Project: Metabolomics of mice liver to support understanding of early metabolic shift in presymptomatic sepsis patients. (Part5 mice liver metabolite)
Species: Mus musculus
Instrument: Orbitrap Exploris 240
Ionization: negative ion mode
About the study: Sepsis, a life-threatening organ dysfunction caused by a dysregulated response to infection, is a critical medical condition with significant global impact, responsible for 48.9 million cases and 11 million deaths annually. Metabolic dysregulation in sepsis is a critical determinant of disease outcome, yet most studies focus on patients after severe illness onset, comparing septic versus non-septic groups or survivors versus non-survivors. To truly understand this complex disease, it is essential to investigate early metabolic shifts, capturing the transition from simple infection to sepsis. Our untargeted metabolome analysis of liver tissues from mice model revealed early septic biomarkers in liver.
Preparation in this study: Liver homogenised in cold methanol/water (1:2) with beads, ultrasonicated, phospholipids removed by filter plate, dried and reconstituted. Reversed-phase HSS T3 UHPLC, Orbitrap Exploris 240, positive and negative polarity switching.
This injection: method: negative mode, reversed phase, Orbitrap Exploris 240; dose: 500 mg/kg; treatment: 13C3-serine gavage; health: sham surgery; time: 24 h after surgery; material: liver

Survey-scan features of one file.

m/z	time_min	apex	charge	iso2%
151.026	4.56	9.3e6	1	1
265.019	4.56	5.5e5	1	-
225.897	4.57	7.6e5	-	-
135.902	4.57	6.2e5	-	-
395.205	4.57	4.9e5	-	-
215.868	4.57	3.7e5	-	-
258.146	4.58	6.4e5	1	-
243.062	4.61	1.7e7	1	2
357.055	4.61	1.0e7	1	3
279.039	4.61	9.5e6	1	31
112.986	4.61	6.1e6	1	-
289.068	4.61	2.5e6	1	-
306.058	4.61	2.0e6	1	2
367.927	4.61	2.0e6	1	58
387.985	4.61	1.5e6	1	3
231.135	4.61	1.1e6	1	-
377.956	4.61	1.0e6	1	29
200.056	4.61	5.7e5	-	-
342.987	4.61	5.4e5	-	-
540.044	4.61	5.3e5	1	-
405.901	4.61	4.9e5	1	28
403.904	4.61	4.4e5	1	-
359.031	4.61	3.5e5	-	-
132.868	4.62	4.8e5	-	-
89.024	4.63	3.7e5	-	-
245.114	4.66	1.5e6	1	-
336.060	4.67	6.2e5	-	-
258.146	4.68	1.6e6	1	-
178.978	4.68	7.8e5	-	-
89.024	4.68	3.7e5	-	-
206.973	4.70	8.3e5	-	-
135.902	4.71	8.8e5	1	-
580.274	4.71	3.8e5	1	-
161.046	4.74	4.4e5	1	-
231.135	4.75	2.5e6	1	-
356.000	4.75	4.3e5	-	-
366.029	4.75	3.7e5	-	-
292.167	4.75	3.6e5	1	-
298.070	4.79	8.0e5	1	-
337.044	4.81	1.1e6	1	-
215.869	4.89	9.2e5	-	-
225.897	4.90	1.3e6	1	34
135.902	4.90	1.0e6	1	32
259.130	4.92	1.3e6	1	-
361.961	4.94	8.8e5	1	34
371.990	4.94	7.5e5	1	-
351.932	4.94	7.0e5	1	64
341.060	4.94	6.2e5	1	-
227.067	4.94	5.1e5	-	-
125.873	4.96	8.6e5	1	65
217.866	4.96	6.1e5	1	18
207.837	4.96	3.5e5	-	-
237.088	5.00	4.8e5	-	-
201.124	5.01	2.1e6	1	-
346.047	5.01	6.1e5	-	-
336.018	5.01	5.3e5	-	-
325.989	5.01	4.2e5	-	-
396.141	5.04	5.6e5	1	-
267.074	5.05	3.4e7	1	3
381.066	5.05	6.6e6	1	4
112.986	5.05	6.3e6	1	1
259.130	5.05	4.5e6	1	-
535.155	5.05	3.1e6	1	-
330.069	5.05	1.7e6	1	4
303.050	5.05	1.5e6	1	31
325.108	5.05	7.6e5	1	-
202.079	5.05	5.9e5	1	-
320.173	5.05	5.4e5	1	-
413.004	5.05	4.9e5	1	17
571.132	5.05	4.1e5	-	-
411.996	5.05	3.9e5	-	-
360.071	5.06	2.7e6	1	-
89.024	5.06	3.7e5	1	-
391.938	5.07	4.4e5	1	65
187.109	5.12	7.2e5	1	-
201.125	5.13	2.0e6	1	-
202.072	5.13	5.4e5	1	-
346.046	5.13	4.2e5	-	-
336.018	5.13	3.7e5	-	-
182.046	5.19	3.2e6	1	-
251.079	5.19	9.8e5	1	-
251.104	5.20	4.1e5	1	-
533.204	5.21	3.8e5	-	-
215.869	5.22	6.1e5	-	-
125.873	5.22	5.3e5	1	70
217.866	5.22	3.9e5	-	-
89.024	5.23	3.5e5	-	-
187.109	5.24	1.8e6	1	2
371.071	5.24	3.9e5	1	-
225.897	5.27	9.6e5	-	-
251.104	5.30	9.1e5	1	-
360.062	5.31	4.1e5	-	-
350.034	5.31	3.9e5	-	-
215.140	5.32	2.6e6	1	-
283.068	5.33	8.9e6	1	3
397.061	5.33	1.1e6	1	-
131.035	5.36	5.1e5	-	-
335.065	5.39	5.0e5	-	-
217.866	5.42	4.2e5	-	-
265.119	5.44	7.4e5	1	-
316.188	5.46	9.0e5	1	-
215.869	5.47	6.5e5	-	-
127.870	5.47	3.7e5	-	-
135.902	5.48	8.2e5	-	-
125.873	5.48	5.8e5	-	-
265.083	5.50	9.4e5	1	-
308.024	5.51	8.9e5	1	31
617.298	5.51	8.7e5	-	-
297.995	5.51	5.5e5	-	-
217.119	5.51	4.8e5	1	-
272.125	5.51	4.2e5	-	-
662.158	5.51	4.1e5	1	56
89.024	5.51	3.8e5	-	-
434.140	5.51	3.5e5	-	-
444.168	5.53	3.3e6	1	5
490.174	5.53	2.0e6	1	-
241.083	5.53	1.9e6	1	-
355.076	5.53	1.8e6	1	2
172.122	5.53	1.6e6	1	-
277.060	5.53	1.5e6	1	32
317.045	5.53	1.4e6	-	-
287.089	5.53	1.2e6	1	-
318.053	5.53	1.0e6	1	5
513.130	5.53	5.2e5	1	-
443.161	5.53	4.4e5	-	-
475.983	5.53	3.5e5	1	-
436.118	5.55	1.4e6	1	4
482.124	5.55	6.9e5	1	-
601.197	5.56	3.7e5	1	-
428.068	5.57	4.9e6	1	6
164.072	5.57	2.5e6	1	-
474.073	5.57	2.1e6	1	4
593.147	5.57	2.1e6	1	-
231.932	5.57	1.9e6	-	-
68.996	5.57	1.5e6	-	-
187.942	5.57	1.5e6	-	-
310.002	5.57	1.2e6	1	4
299.973	5.57	1.0e6	1	35
712.221	5.57	1.0e6	-	-
547.142	5.57	9.5e5	1	-
445.120	5.57	7.4e5	1	-
289.945	5.57	6.7e5	1	63
381.155	5.57	6.4e5	-	-
419.047	5.57	6.2e5	1	36
384.078	5.57	6.2e5	1	-
418.039	5.57	4.7e5	-	-
459.171	5.57	4.0e5	-	-
467.933	5.57	3.8e5	1	-
373.209	5.57	3.8e5	-	-
247.112	5.58	1.9e6	1	6
265.004	5.58	5.6e5	-	-
511.108	5.58	4.3e5	-	-
542.061	5.58	4.3e5	1	-
308.994	5.59	1.5e6	-	-
145.931	5.59	1.3e6	-	-
286.177	5.61	3.8e5	1	-
304.097	5.63	1.7e6	1	4
258.146	5.63	4.0e5	1	-
201.124	5.64	4.7e5	1	-
160.842	5.65	5.7e5	1	96
293.114	5.66	3.7e5	1	-
279.135	5.67	1.0e6	1	-
267.074	5.67	9.9e5	1	-
217.119	5.69	2.6e6	1	2
244.130	5.74	1.7e6	1	-
235.926	5.75	1.1e6	1	2
225.897	5.75	8.7e5	1	33
135.902	5.75	8.0e5	1	33
215.869	5.75	5.9e5	-	-
125.873	5.75	5.1e5	1	67
217.866	5.75	4.1e5	-	-
218.103	5.79	1.6e7	1	1
112.986	5.79	5.2e6	-	-
437.214	5.79	4.1e6	1	-
332.096	5.79	3.8e6	1	2
306.992	5.79	1.6e6	-	-
258.146	5.79	1.6e6	1	-
490.126	5.79	1.3e6	1	-
271.015	5.79	8.8e5	-	-
88.040	5.79	8.0e5	-	-
308.000	5.79	7.3e5	1	31
343.976	5.79	7.2e5	1	60
342.968	5.79	6.8e5	-	-
526.103	5.79	5.5e5	-	-
308.989	5.79	5.1e5	-	-
259.130	5.79	4.9e5	1	-
344.965	5.79	4.2e5	-	-
527.109	5.79	4.1e5	-	-
89.024	5.79	3.5e5	-	-
235.109	5.80	6.6e5	1	-
247.112	5.82	4.2e5	1	-
187.109	5.84	1.4e6	1	-
221.093	5.85	1.1e6	1	-
201.124	5.86	5.5e6	1	-
346.047	5.86	1.0e6	1	-
336.018	5.86	7.3e5	1	35
325.989	5.86	4.5e5	-	-
89.024	5.87	3.5e5	-	-
231.135	5.88	3.9e6	1	-
320.023	5.88	4.5e5	-	-
